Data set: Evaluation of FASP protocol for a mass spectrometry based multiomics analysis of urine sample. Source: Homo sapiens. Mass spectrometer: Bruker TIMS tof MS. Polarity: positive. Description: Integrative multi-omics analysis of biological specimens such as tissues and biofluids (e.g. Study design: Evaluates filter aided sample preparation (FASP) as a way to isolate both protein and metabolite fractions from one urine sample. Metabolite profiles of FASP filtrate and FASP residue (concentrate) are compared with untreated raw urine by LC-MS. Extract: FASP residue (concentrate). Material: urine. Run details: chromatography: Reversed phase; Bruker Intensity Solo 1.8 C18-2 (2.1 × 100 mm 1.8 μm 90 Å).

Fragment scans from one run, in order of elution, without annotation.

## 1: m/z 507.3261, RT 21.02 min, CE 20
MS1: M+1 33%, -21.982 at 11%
59.0603 (31%)
171.0623 (16%)
194.1657 (18%)
200.1014 (22%)
207.8573 (4%)
258.8086 (4%)
293.0673 (4%)
335.2192 (14%)
372.1671 (13%)
391.2415 (4%)
422.7374 (12%)
435.2340 (15%)
507.3266 (100%)

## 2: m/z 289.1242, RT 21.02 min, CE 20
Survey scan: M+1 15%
59.0025 (6%)
107.0986 (13%)
179.9445 (6%)
204.0863 (35%)
227.9298 (6%)
249.2350 (34%)
289.1234 (100%)

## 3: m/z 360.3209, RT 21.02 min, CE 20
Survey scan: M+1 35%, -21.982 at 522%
57.0560 (76%)
57.0702 (98%)
249.1079 (100%)
283.0347 (56%)
291.1579 (51%)
360.3193 (71%)

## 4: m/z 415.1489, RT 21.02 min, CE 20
111.8641 (7%)
116.0520 (30%)
132.9973 (14%)
142.9371 (100%)
142.9799 (29%)
144.9370 (34%)
173.1141 (24%)
268.0259 (10%)
271.1549 (24%)
301.1407 (23%)
413.2904 (33%)

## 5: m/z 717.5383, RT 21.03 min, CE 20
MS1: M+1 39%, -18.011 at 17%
135.1174 (7%)
146.9807 (8%)
199.1466 (6%)
221.1123 (10%)
225.1072 (6%)
236.0276 (9%)
251.1149 (6%)
333.2082 (6%)
335.2155 (11%)
347.1795 (8%)
349.1966 (81%)
349.2304 (21%)
350.1991 (38%)
350.2383 (5%)
351.2094 (15%)
352.2185 (10%)
672.9226 (7%)
713.3382 (7%)
715.3126 (6%)
715.5228 (25%)
715.5940 (6%)
717.5368 (100%)

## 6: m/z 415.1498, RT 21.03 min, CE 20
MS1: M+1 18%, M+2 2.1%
57.0700 (74%)
59.9904 (24%)
116.0521 (25%)
142.9370 (100%)
143.9477 (33%)
249.8307 (6%)
286.0388 (32%)
338.7656 (6%)
340.1877 (13%)
374.3174 (6%)
405.7741 (6%)
413.3190 (19%)
415.1537 (47%)

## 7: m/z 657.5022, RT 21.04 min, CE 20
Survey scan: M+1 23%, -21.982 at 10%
145.1227 (11%)
148.9248 (10%)
158.9684 (12%)
317.2097 (12%)
382.2632 (11%)
551.1608 (10%)
591.4855 (11%)
592.4982 (12%)
593.1263 (7%)
613.5077 (8%)
623.4266 (4%)
632.4877 (3%)
655.3717 (12%)
655.4938 (10%)
657.5020 (100%)

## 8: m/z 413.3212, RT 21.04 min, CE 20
45.0314 (75%)
57.0699 (50%)
59.9419 (23%)
60.0430 (42%)
115.9926 (8%)
142.9384 (100%)
150.1242 (7%)
209.7674 (7%)
227.1284 (37%)
247.2065 (22%)
288.8689 (7%)
319.0850 (7%)
345.9808 (21%)
349.1976 (24%)
376.3086 (18%)
413.3234 (85%)

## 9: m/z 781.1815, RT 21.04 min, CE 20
60.0449 (17%)
85.0989 (6%)
86.0956 (19%)
102.0902 (10%)
124.9989 (11%)
145.0980 (5%)
146.9799 (23%)
147.9868 (7%)
184.0724 (60%)
184.8155 (4%)
240.2384 (5%)
353.2310 (6%)
443.2479 (4%)
501.3508 (5%)
505.8056 (4%)
575.5017 (13%)
576.4985 (7%)
597.4823 (5%)
598.4807 (4%)
715.5261 (5%)
724.4899 (4%)
781.1813 (100%)

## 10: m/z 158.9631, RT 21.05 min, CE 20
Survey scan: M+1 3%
43.0432 (68%)
68.6388 (12%)
90.9746 (100%)

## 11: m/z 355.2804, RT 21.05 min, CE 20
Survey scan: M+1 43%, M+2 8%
58.0644 (52%)
72.0796 (23%)
201.0706 (17%)
248.8256 (4%)
355.2777 (100%)

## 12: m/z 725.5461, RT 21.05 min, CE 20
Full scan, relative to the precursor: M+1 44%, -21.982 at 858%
46.0647 (54%)
191.0640 (18%)
215.1787 (7%)
261.1451 (8%)
280.2650 (8%)
339.1856 (17%)
340.1940 (7%)
355.1946 (6%)
357.2004 (17%)
358.2068 (8%)
359.2137 (21%)
369.3504 (16%)
473.3086 (11%)
591.5037 (7%)
667.4823 (7%)
668.4769 (10%)
685.4293 (7%)
685.5477 (10%)
686.5490 (9%)
723.5694 (8%)
723.5822 (11%)
725.5460 (100%)

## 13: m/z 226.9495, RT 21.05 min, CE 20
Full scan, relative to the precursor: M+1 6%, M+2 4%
43.0539 (21%)
68.0736 (28%)
90.9751 (100%)

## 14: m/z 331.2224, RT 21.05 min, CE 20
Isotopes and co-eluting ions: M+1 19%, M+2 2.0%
58.0644 (29%)
60.9966 (6%)
96.8826 (6%)
274.7176 (6%)
331.2224 (100%)

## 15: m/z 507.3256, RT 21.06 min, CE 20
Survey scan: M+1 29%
109.1004 (37%)
112.0487 (27%)
129.9852 (24%)
142.1150 (5%)
243.1149 (13%)
279.2239 (19%)
415.0717 (5%)
441.3012 (20%)
507.3246 (100%)

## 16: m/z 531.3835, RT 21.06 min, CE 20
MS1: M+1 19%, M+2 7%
80.9462 (15%)
86.0967 (9%)
117.8706 (2%)
158.9631 (8%)
349.1772 (13%)
357.1488 (10%)
359.2026 (10%)
464.3852 (26%)
465.1433 (7%)
465.3904 (7%)
466.3888 (9%)
531.3832 (100%)

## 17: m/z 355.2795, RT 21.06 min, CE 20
46.0642 (15%)
58.0697 (11%)
74.0951 (14%)
132.9851 (4%)
345.7879 (3%)
355.2781 (100%)

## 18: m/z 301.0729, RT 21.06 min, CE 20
182.2627 (100%)
247.5059 (100%)
274.5717 (100%)

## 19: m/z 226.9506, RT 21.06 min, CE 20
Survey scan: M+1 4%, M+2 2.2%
69.0706 (100%)
89.3019 (16%)
212.5561 (16%)

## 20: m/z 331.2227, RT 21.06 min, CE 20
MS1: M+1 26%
60.0405 (6%)
65.9468 (6%)
224.0237 (42%)
331.2244 (100%)

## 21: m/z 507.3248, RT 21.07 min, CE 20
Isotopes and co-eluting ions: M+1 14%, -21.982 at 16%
94.9707 (2%)
125.9036 (2%)
155.0630 (12%)
259.1176 (9%)
282.2133 (2%)
289.7912 (2%)
297.1241 (3%)
336.2191 (10%)
399.1770 (12%)
411.3209 (2%)
414.4048 (9%)
421.2161 (19%)
463.9749 (2%)
464.2424 (5%)
487.5422 (2%)
507.3247 (100%)

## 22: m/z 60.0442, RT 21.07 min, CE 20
50.5340 (100%)

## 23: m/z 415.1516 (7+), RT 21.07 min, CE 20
42.3727 (6%)
57.0686 (30%)
59.9881 (33%)
102.6849 (6%)
116.0556 (26%)
135.6657 (6%)
142.9377 (100%)
216.5388 (6%)
221.8816 (6%)
229.2224 (6%)
253.3558 (6%)
271.8569 (6%)
280.6577 (6%)
415.1549 (20%)
417.2593 (45%)
456.3044 (21%)
527.5610 (6%)
533.5490 (6%)
552.5575 (6%)
633.7690 (6%)
786.4280 (6%)
1237.2384 (6%)

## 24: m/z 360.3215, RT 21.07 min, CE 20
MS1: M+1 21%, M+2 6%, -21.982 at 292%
349.7036 (36%)
360.3175 (100%)

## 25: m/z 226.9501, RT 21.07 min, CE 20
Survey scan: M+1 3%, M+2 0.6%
47.1643 (100%)
68.1293 (100%)
94.1515 (100%)
154.4220 (100%)
197.5600 (100%)

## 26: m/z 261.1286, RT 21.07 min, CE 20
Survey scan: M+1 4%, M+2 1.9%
117.0768 (2%)
174.1210 (12%)
261.1282 (100%)

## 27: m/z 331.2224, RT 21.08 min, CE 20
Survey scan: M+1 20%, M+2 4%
146.0920 (50%)
153.9225 (9%)
179.8939 (9%)
273.1667 (36%)
331.2215 (100%)

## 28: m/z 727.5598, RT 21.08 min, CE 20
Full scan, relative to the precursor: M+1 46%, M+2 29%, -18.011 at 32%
46.0646 (100%)
146.9814 (25%)
147.1142 (10%)
171.0991 (14%)
184.0745 (13%)
304.9760 (11%)
340.1958 (10%)
342.2105 (16%)
342.7811 (14%)
357.2017 (29%)
359.2076 (10%)
359.2258 (30%)
361.2387 (9%)
503.4931 (10%)
515.2873 (10%)
639.4710 (13%)
659.2817 (11%)
667.4895 (12%)
669.4933 (11%)
725.5024 (32%)
725.5432 (55%)
727.5553 (65%)

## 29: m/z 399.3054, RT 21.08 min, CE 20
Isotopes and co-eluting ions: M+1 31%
46.0651 (38%)
142.0401 (3%)
198.9581 (7%)
297.2719 (9%)
310.3085 (17%)
318.2090 (10%)
357.1707 (12%)
371.2618 (15%)
399.3076 (100%)

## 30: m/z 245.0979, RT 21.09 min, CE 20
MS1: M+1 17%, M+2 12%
40.9607 (97%)
41.0381 (100%)
102.9797 (24%)
203.2335 (24%)

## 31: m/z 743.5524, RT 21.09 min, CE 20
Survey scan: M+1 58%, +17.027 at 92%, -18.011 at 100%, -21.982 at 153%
106.9487 (12%)
135.0017 (10%)
158.9634 (49%)
174.9395 (14%)
186.0909 (10%)
226.9504 (100%)
227.9579 (10%)
242.9233 (54%)
362.9218 (19%)
363.9265 (11%)
375.2130 (16%)
430.9076 (20%)
446.8822 (13%)
498.9000 (12%)
567.8802 (10%)
649.5034 (11%)
660.0286 (12%)
676.9722 (10%)
715.2654 (14%)
718.8379 (11%)
741.5403 (14%)
743.5535 (21%)

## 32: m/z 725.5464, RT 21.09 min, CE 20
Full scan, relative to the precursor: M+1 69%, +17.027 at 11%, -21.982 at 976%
86.0971 (8%)
90.9776 (14%)
146.9805 (20%)
158.9644 (8%)
159.9673 (13%)
226.9493 (38%)
242.9241 (8%)
260.9040 (8%)
284.9711 (9%)
293.0374 (12%)
360.2277 (13%)
430.9112 (21%)
475.9413 (8%)
540.4667 (9%)
542.4896 (25%)
543.4874 (24%)
590.4827 (8%)
663.5334 (8%)
703.8812 (9%)
710.1331 (10%)
718.0851 (16%)
725.5519 (100%)

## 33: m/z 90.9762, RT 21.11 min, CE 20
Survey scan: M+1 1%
65.2099 (100%)

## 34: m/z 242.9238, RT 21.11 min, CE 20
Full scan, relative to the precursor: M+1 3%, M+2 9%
40.9688 (46%)
43.0208 (47%)
58.0646 (100%)
161.8521 (10%)

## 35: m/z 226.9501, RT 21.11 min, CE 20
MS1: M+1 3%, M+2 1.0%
45.0342 (88%)
88.7532 (18%)
90.9768 (100%)
91.5346 (18%)
225.1431 (18%)

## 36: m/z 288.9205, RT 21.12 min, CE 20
56.9429 (30%)
71.9515 (51%)
90.9758 (100%)
104.2324 (13%)
146.8665 (51%)
156.8882 (69%)
174.8974 (52%)
204.9284 (25%)
207.9272 (37%)
209.9129 (49%)
217.9126 (55%)
229.8608 (62%)
266.8756 (31%)

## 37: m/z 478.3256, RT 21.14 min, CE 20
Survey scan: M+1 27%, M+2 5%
44.0506 (31%)
80.0564 (31%)
107.0841 (30%)
145.8585 (27%)
151.9048 (18%)
249.0394 (16%)
250.8469 (16%)
283.2613 (38%)
285.1565 (25%)
286.1316 (30%)
296.0829 (16%)
311.0034 (22%)
336.1678 (28%)
343.1917 (37%)
360.1792 (17%)
419.2518 (17%)
422.2499 (28%)
425.3032 (18%)
426.3060 (23%)
429.2709 (31%)
433.1577 (17%)
478.3256 (100%)

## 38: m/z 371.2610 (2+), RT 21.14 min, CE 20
41.0391 (40%)
45.0353 (56%)
53.0391 (43%)
66.0460 (41%)
71.0849 (45%)
93.0761 (47%)
121.0637 (43%)
133.0836 (33%)
136.9316 (51%)
137.1161 (43%)
162.9444 (37%)
181.1775 (38%)
186.0224 (36%)
202.8279 (37%)
238.6262 (75%)
252.1639 (46%)
270.4177 (36%)
316.9544 (50%)
355.1849 (50%)
362.2611 (53%)
362.7651 (56%)
371.2614 (100%)

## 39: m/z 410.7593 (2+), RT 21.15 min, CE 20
45.0333 (19%)
54.9853 (23%)
56.9633 (33%)
71.0717 (18%)
86.0962 (22%)
97.0282 (19%)
124.9979 (34%)
140.9819 (20%)
142.9372 (23%)
163.0150 (23%)
166.0289 (21%)
172.8582 (22%)
184.0721 (31%)
216.8677 (18%)
244.9485 (27%)
316.8589 (23%)
319.1968 (21%)
343.1934 (79%)
392.2427 (19%)
413.3065 (18%)
419.2493 (29%)
478.3275 (100%)

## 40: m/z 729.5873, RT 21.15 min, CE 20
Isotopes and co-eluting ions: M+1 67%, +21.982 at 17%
53.0013 (4%)
124.9998 (7%)
146.9805 (3%)
152.0099 (4%)
184.0732 (100%)
185.0757 (8%)
185.0898 (3%)
213.0854 (4%)
264.2656 (4%)
290.0807 (3%)
439.7487 (5%)
460.2751 (4%)
467.3369 (3%)
595.3093 (6%)
604.3251 (3%)
625.6056 (3%)
648.3420 (5%)
664.8898 (5%)
665.1248 (3%)
712.5311 (9%)
725.4582 (8%)
729.5854 (34%)

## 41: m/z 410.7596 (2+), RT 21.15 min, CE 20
45.0345 (32%)
57.0696 (46%)
69.0699 (46%)
71.0732 (24%)
89.0582 (26%)
111.5116 (36%)
136.9334 (28%)
137.0604 (24%)
145.1131 (22%)
160.9904 (23%)
162.9444 (27%)
163.0138 (42%)
196.0281 (21%)
279.2380 (31%)
282.6360 (68%)
343.1924 (75%)
344.1924 (24%)
384.2253 (28%)
412.3096 (22%)
478.3286 (100%)
504.3452 (23%)
506.3622 (31%)

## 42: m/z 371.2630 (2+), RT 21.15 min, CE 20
57.0703 (100%)
71.0844 (70%)
112.0138 (83%)
118.9204 (66%)
121.0662 (55%)
131.0810 (42%)
162.9467 (72%)
165.0908 (61%)
165.5150 (39%)
199.1467 (49%)
227.1289 (56%)
243.6360 (62%)
244.2137 (52%)
248.6492 (69%)
262.2490 (70%)
264.2639 (34%)
298.2132 (52%)
332.7204 (73%)
353.9277 (35%)
362.2591 (82%)
362.8060 (31%)
436.2145 (68%)

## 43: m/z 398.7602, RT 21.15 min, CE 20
40.9685 (16%)
41.0382 (16%)
45.0320 (50%)
57.0706 (34%)
58.0729 (17%)
68.0498 (20%)
118.9684 (16%)
124.9991 (16%)
159.5225 (17%)
166.8681 (18%)
176.9234 (17%)
184.0726 (100%)
262.2538 (26%)
264.2672 (28%)
279.1302 (23%)
319.1946 (33%)
321.2079 (25%)
337.2050 (33%)
362.2533 (19%)
371.2593 (18%)
379.2472 (30%)
379.7615 (19%)

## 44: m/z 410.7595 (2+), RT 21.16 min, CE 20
43.0540 (29%)
43.0598 (27%)
56.0498 (70%)
57.0698 (26%)
71.0848 (23%)
86.0950 (32%)
124.9967 (32%)
162.9461 (22%)
184.0752 (32%)
209.1171 (24%)
218.8649 (24%)
255.1131 (24%)
294.1550 (24%)
312.2634 (28%)
343.1912 (94%)
345.2151 (24%)
359.1664 (27%)
412.7979 (25%)
413.2928 (24%)
478.3266 (100%)
479.3293 (35%)
502.3250 (23%)

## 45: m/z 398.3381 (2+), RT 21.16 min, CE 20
43.0537 (21%)
44.0516 (26%)
44.0693 (24%)
45.0332 (100%)
53.0371 (24%)
55.0535 (36%)
60.0796 (21%)
71.0858 (21%)
85.1015 (27%)
107.0483 (22%)
121.0637 (24%)
162.9461 (32%)
231.8661 (20%)
256.0021 (29%)
264.2658 (27%)
268.1324 (21%)
295.1943 (31%)
319.1994 (34%)
362.2585 (34%)
419.2513 (34%)
478.3221 (49%)
479.3351 (42%)

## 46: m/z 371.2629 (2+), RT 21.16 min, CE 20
45.0350 (62%)
57.0701 (72%)
67.0545 (100%)
85.1005 (91%)
118.9175 (45%)
136.9298 (74%)
165.0921 (64%)
191.1691 (60%)
241.0965 (58%)
252.9413 (68%)
260.8404 (94%)
272.8812 (74%)
284.9170 (45%)
291.2302 (49%)
295.5049 (74%)
362.2574 (94%)
373.1996 (77%)
484.4754 (68%)
524.6478 (55%)
535.5734 (51%)
558.0317 (60%)
599.6279 (64%)

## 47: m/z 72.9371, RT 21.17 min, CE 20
40.0020 (6%)
45.1252 (3%)
53.9380 (15%)
54.9375 (5%)
55.9337 (100%)
72.9333 (12%)

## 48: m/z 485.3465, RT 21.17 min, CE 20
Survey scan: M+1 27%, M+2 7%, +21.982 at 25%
45.0356 (100%)
70.0743 (77%)
133.0892 (50%)
147.0790 (63%)
172.9881 (51%)
177.1782 (54%)
190.1661 (73%)
220.9296 (41%)
224.8322 (50%)
279.2271 (49%)
300.2327 (44%)
302.1339 (45%)
325.1049 (46%)
337.1768 (34%)
354.6802 (56%)
359.2076 (44%)
365.1456 (40%)
390.6672 (63%)
422.7366 (43%)
427.3326 (46%)
445.1145 (35%)
447.1377 (30%)

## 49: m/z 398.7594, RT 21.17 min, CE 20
43.0570 (47%)
45.0333 (96%)
46.0397 (41%)
55.9326 (41%)
57.0706 (54%)
58.0649 (40%)
61.0395 (38%)
71.0861 (34%)
86.0951 (39%)
105.0445 (36%)
108.0800 (50%)
124.9979 (40%)
125.0218 (41%)
181.0315 (35%)
184.0718 (100%)
198.0901 (35%)
251.6254 (41%)
260.7818 (46%)
337.1973 (36%)
362.2569 (40%)
370.2421 (46%)
371.2522 (35%)

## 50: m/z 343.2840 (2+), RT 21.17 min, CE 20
51.9402 (41%)
55.0177 (41%)
57.0698 (85%)
69.0568 (12%)
86.0955 (14%)
115.9774 (50%)
144.9906 (49%)
145.3712 (9%)
176.0191 (57%)
194.0482 (29%)
216.8878 (21%)
220.6241 (19%)
236.2411 (34%)
245.1747 (54%)
264.2677 (100%)
287.5930 (54%)
310.6295 (55%)
320.9504 (21%)
326.7979 (44%)
345.1869 (27%)
591.7791 (9%)
671.3129 (9%)

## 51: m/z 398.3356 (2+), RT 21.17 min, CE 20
43.0560 (51%)
44.0493 (29%)
45.0330 (100%)
55.0522 (26%)
57.0701 (51%)
57.0798 (34%)
60.0817 (32%)
67.0541 (36%)
73.0275 (34%)
86.0936 (34%)
89.0598 (27%)
124.9999 (76%)
184.0738 (66%)
237.9917 (60%)
250.9746 (31%)
263.2526 (25%)
271.1547 (29%)
321.2082 (55%)
369.7491 (27%)
370.2476 (58%)
388.2563 (26%)
478.3288 (45%)

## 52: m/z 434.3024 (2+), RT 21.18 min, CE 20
41.0383 (63%)
64.9257 (69%)
113.9622 (56%)
173.0195 (52%)
184.0724 (51%)
196.9270 (49%)
264.2689 (62%)
269.0065 (65%)
283.2586 (94%)
302.8754 (49%)
321.2284 (56%)
322.6837 (88%)
328.0302 (54%)
335.1677 (56%)
359.1666 (49%)
409.0573 (70%)
424.2812 (68%)
425.7933 (65%)
426.3034 (51%)
434.3011 (72%)
478.3221 (100%)
479.3307 (63%)

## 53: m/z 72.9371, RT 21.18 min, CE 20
55.9338 (100%)
62.1907 (9%)

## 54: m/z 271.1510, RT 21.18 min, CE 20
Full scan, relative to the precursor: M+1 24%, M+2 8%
45.0324 (96%)
55.9346 (77%)
57.0699 (100%)
89.9625 (17%)
110.9749 (17%)
170.9471 (69%)
190.9276 (71%)
192.0623 (100%)
226.8943 (56%)
266.9115 (92%)

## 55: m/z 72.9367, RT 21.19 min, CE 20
45.0332 (30%)
55.9339 (100%)
72.9384 (21%)

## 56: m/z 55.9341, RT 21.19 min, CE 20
55.9340 (100%)

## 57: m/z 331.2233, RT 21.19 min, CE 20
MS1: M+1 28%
44.0493 (100%)
61.9616 (14%)
67.0552 (61%)
85.0991 (59%)
139.9137 (19%)
165.8992 (100%)
200.8654 (44%)
213.2406 (23%)
213.8457 (97%)
225.8272 (61%)
227.9517 (45%)
243.9551 (67%)
256.8155 (62%)
271.8563 (80%)

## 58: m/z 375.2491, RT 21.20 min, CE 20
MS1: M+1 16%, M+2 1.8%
71.0106 (2%)
185.8662 (5%)
218.9969 (5%)
239.8458 (6%)
249.1110 (7%)
258.9237 (3%)
307.8789 (7%)
375.2491 (100%)

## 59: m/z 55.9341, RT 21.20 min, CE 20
53.9381 (31%)
55.9344 (100%)

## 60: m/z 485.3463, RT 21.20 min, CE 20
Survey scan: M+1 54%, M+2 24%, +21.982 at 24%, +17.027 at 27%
45.0343 (100%)
56.0500 (68%)
57.0690 (46%)
85.1001 (64%)
89.0598 (45%)
126.9476 (84%)
136.9303 (59%)
143.9365 (39%)
146.1088 (71%)
183.1037 (79%)
247.2043 (45%)
272.1602 (24%)
284.0297 (88%)
289.2538 (53%)
327.2185 (36%)
357.1175 (38%)
359.2021 (68%)
409.7024 (45%)
424.7968 (28%)
428.1237 (26%)
468.1311 (24%)
469.1358 (32%)

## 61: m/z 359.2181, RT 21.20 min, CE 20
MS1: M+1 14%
114.9474 (38%)
115.9638 (82%)
154.9620 (72%)
155.0009 (42%)
160.9091 (90%)
171.1137 (84%)
172.8620 (88%)
181.0791 (86%)
181.0975 (20%)
189.1692 (70%)
196.8688 (100%)
199.0188 (64%)
212.9110 (88%)
218.0373 (72%)
238.8904 (66%)
266.9007 (52%)
266.9469 (84%)
290.9175 (34%)
353.6887 (18%)
359.2162 (70%)

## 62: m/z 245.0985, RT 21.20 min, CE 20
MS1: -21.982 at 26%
43.0527 (60%)
55.9330 (30%)
57.0712 (96%)
58.0646 (81%)
72.9374 (100%)
81.0716 (100%)
82.9407 (16%)
154.8090 (16%)
184.9484 (75%)
221.9664 (79%)

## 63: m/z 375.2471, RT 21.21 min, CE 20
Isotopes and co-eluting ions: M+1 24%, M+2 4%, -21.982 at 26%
56.9417 (6%)
69.0693 (9%)
127.0344 (6%)
156.8674 (4%)
200.8558 (5%)
206.8763 (2%)
216.8469 (5%)
250.2459 (6%)
273.8531 (3%)
275.8434 (4%)
285.9299 (5%)
296.8469 (4%)
308.1053 (6%)
319.8369 (5%)
346.7443 (8%)
375.2485 (100%)
